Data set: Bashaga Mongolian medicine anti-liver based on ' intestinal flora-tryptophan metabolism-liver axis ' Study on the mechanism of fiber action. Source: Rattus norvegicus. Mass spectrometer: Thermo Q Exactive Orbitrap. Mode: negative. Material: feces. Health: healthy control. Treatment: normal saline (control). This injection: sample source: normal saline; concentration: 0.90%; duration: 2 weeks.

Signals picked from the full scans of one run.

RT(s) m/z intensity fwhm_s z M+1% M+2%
625 297.9655 1.9e4 25 - - -
627 339.1479 3.6e5 9 - - -
627 471.2631 2.8e5 19 1 26 -
627 253.1444 9.9e4 59 - - -
627 120.8954 9.1e4 9 - - -
627 543.3353 8.4e4 15 - - -
627 185.9680 6.4e4 45 - - -
627 254.8517 5.5e4 24 - - -
627 198.9333 5.2e4 24 - - -
627 148.9177 4.8e4 19 - - -
627 343.9255 4.7e4 13 - - -
627 227.9061 4.4e4 21 - - -
627 142.0400 1.8e4 19 - - -
627 180.9885 1.8e4 19 - - -
627 173.9648 1.5e4 23 - - -
629 267.9280 1.9e5 74 - - -
629 146.9206 1.3e5 15 - - -
629 590.4503 7.7e4 49 - - -
629 323.9093 7.2e4 32 - - -
629 306.9190 5.6e4 15 - - -
629 274.8854 5.6e4 26 - - -
629 760.5176 4.2e4 47 - - -
629 310.8418 3.7e4 17 - - -
629 251.0923 3.7e4 21 - - -
631 517.2617 7.4e4 15 - - -
633 452.9228 4.2e5 11 - - -
633 429.1948 4.1e5 13 - - -
633 384.9354 3.6e5 9 - - -
633 194.9052 3.4e5 9 - - -
633 180.9722 3.3e5 9 - - -
633 160.0241 3.1e5 9 - - -
633 181.0709 2.7e5 26 - - -
633 353.9543 2.7e5 11 - - -
633 425.3637 2.7e5 13 1 17 -
633 781.3050 2.6e5 9 1 62 -
633 497.2944 2.6e5 9 - - -
633 301.0331 2.5e5 11 - - -
633 520.9100 2.4e5 11 - - -
633 279.2328 2.3e5 9 - - -
633 328.9036 2.3e5 13 - - -
633 285.9670 2.3e5 13 - - -
633 217.8534 2.2e5 62 - - -
633 102.9307 2.2e5 24 - - -
633 329.0280 2.2e5 13 - - -
633 396.8910 2.0e5 11 - - -
633 115.9150 2.0e5 19 - - -
633 176.8425 1.9e5 13 - - -
633 424.1561 1.7e5 11 - - -
633 378.1507 1.7e5 9 - - -
633 408.1611 1.7e5 13 - - -
633 209.0661 1.6e5 24 - - -
633 466.1668 1.5e5 6 - - -
633 414.1270 1.5e5 9 - - -
633 421.9426 1.3e5 9 - - -
633 265.9507 1.2e5 60 - - -
633 331.9728 1.2e5 11 - - -
633 469.9128 1.1e5 21 - - -
633 160.9345 1.1e5 17 - - -
633 237.0613 1.1e5 26 - - -
633 115.9525 1.1e5 28 - - -
633 180.8392 1.0e5 11 - - -
633 398.8862 1.0e5 11 - - -
633 462.1416 1.0e5 9 - - -
633 431.1931 9.8e4 15 - - -
633 195.9051 9.4e4 15 - - -
633 427.1792 4.7e4 15 - - -
633 600.5201 4.3e4 13 - - -
633 611.4283 4.2e4 36 - - -
633 610.4758 4.2e4 21 - - -
633 464.8783 3.9e4 26 - - -
633 537.8996 3.7e4 40 - - -
633 479.0834 3.7e4 13 - - -
633 116.0341 2.7e4 32 - - -
633 134.9352 2.4e4 26 - - -
635 195.9968 3.3e5 32 - - -
635 469.2571 2.7e5 26 1 30 -
635 442.0712 2.2e5 9 - - -
635 115.9153 1.9e5 34 - - -
635 440.0746 1.8e5 9 - - -
635 115.9236 1.8e5 28 - - -
635 116.9238 1.5e5 28 - - -
635 115.9230 1.4e5 19 - - -
635 356.0469 1.3e5 13 - - -
635 328.0522 1.3e5 15 - - -
635 216.9440 1.1e5 11 - - -
635 263.9851 9.5e4 19 - - -
635 331.0251 8.7e4 9 - - -
635 401.9250 8.7e4 28 - - -
635 137.0093 8.5e4 13 - - -
635 705.5299 8.3e4 15 - - -
635 178.8392 6.7e4 24 - - -
635 438.9319 5.4e4 30 - - -
635 617.5104 3.8e4 15 - - -
635 614.4475 3.3e4 39 - - -
635 303.0302 3.1e4 24 - - -
635 100.9246 2.8e4 62 - - -
635 159.9181 2.8e4 19 - - -
638 475.3428 4.2e5 6 - - -
638 150.8885 2.1e5 28 - - -
638 451.3794 1.8e5 19 1 36 -
638 184.9151 1.4e5 90 - - -
638 197.9625 9.6e4 43 - - -
638 134.8988 8.1e4 28 - - -
638 255.9217 5.1e4 34 - - -
638 102.9554 3.0e4 21 - - -
638 213.0148 2.5e4 19 - - -
640 299.2592 3.4e5 11 - - -
640 505.3745 2.9e5 6 - - -
640 547.0709 1.3e5 17 - - -
640 106.0398 7.3e4 36 - - -
640 152.8856 7.2e4 19 - - -
640 359.8629 5.9e4 72 - - -
640 418.3412 4.3e4 17 - - -
642 609.4725 9.5e4 15 - - -
642 548.0725 7.5e4 15 - - -
642 174.8863 6.3e4 62 - - -
642 348.9625 5.3e4 9 - - -
644 461.3641 7.5e4 9 - - -
644 345.8937 2.1e4 24 - - -
644 104.0241 1.7e4 19 - - -
646 417.3376 1.9e5 26 - - -
646 378.7533 4.3e4 24 - - -
646 354.8712 3.8e4 24 - - -
646 180.9886 1.7e4 22 - - -
646 202.8814 1.6e4 17 - - -
648 549.3644 4.0e5 9 - - -
648 455.2107 2.8e5 9 - - -
648 370.9444 1.5e5 60 - - -
648 333.9382 1.3e5 58 - - -
648 295.9226 9.1e4 34 - - -
648 491.2835 6.8e4 15 - - -
648 342.8726 6.6e4 17 - - -
648 306.8233 6.5e4 22 - - -
648 426.8013 6.5e4 15 - - -
648 486.9029 5.6e4 21 - - -
648 316.7790 4.8e4 13 - - -
648 427.8502 4.5e4 13 - - -
648 291.8756 4.2e4 17 - - -
648 352.9056 3.9e4 36 - - -
648 341.8239 3.9e4 17 - - -
648 280.9752 3.7e4 56 - - -
648 195.1383 2.1e4 30 - - -
648 258.8448 2.1e4 21 - - -
648 163.0028 2.0e4 22 - - -
648 482.9285 2.0e4 15 - - -
648 430.8712 1.9e4 19 - - -
648 313.1645 1.8e4 9 - - -
650 429.1736 2.8e5 9 - - -
650 613.4442 9.9e4 15 - - -
650 215.0013 4.6e4 30 - - -
650 344.8423 4.1e4 13 - - -
650 444.8406 3.9e4 19 - - -
650 506.9193 3.7e4 17 - - -
650 203.9038 3.7e4 17 - - -
650 523.9088 3.4e4 24 - - -
650 308.8656 3.0e4 22 - - -
653 313.2385 2.0e5 13 - - -
653 146.9205 1.6e5 24 - - -
653 367.2639 1.4e5 6 - - -
653 463.3431 4.4e4 13 - - -
653 514.7972 3.0e4 17 - - -
655 239.1286 4.6e4 22 - - -
655 304.9370 3.7e4 19 - - -
655 380.3171 3.7e4 11 - - -
655 225.1493 3.5e4 21 - - -
655 433.8630 1.8e4 13 - - -
657 323.8132 1.6e5 24 1 21 -
657 324.2545 1.6e5 9 - - -
657 238.8353 8.0e4 26 - - -
657 219.8717 7.6e4 36 - - -
657 191.1070 6.3e4 36 - - -
657 138.0185 1.9e4 19 - - -
659 284.8412 2.6e5 26 - - -
659 314.8787 1.6e5 19 - - -
659 408.7908 1.1e5 66 1 17 -
659 223.8405 8.6e4 26 - - -
659 479.2837 5.9e4 17 - - -
659 376.8530 5.5e4 21 - - -
659 338.7609 5.4e4 24 - - -
659 297.8884 4.5e4 15 - - -
659 382.8659 4.4e4 19 - - -
659 511.7781 3.8e4 9 - - -
659 231.8990 3.7e4 24 - - -
659 391.8007 3.3e4 15 - - -
659 525.3252 1.6e4 17 - - -
661 350.9283 1.2e5 51 - - -
661 493.7686 7.2e4 39 - - -
661 282.9408 6.7e4 54 - - -
661 571.4364 4.3e4 11 - - -
661 347.8603 3.5e4 17 - - -
661 146.0350 3.5e4 17 - - -
661 571.8787 3.0e4 32 - - -
661 119.0238 2.0e4 30 - - -
663 119.9457 2.9e5 77 - - -
663 464.1355 2.1e5 6 - - -
663 346.9970 9.4e4 13 - - -
663 193.0863 9.3e4 75 - - -
663 119.8987 8.0e4 6 - - -
663 270.7783 7.0e4 15 - - -
663 340.8993 6.7e4 39 - - -
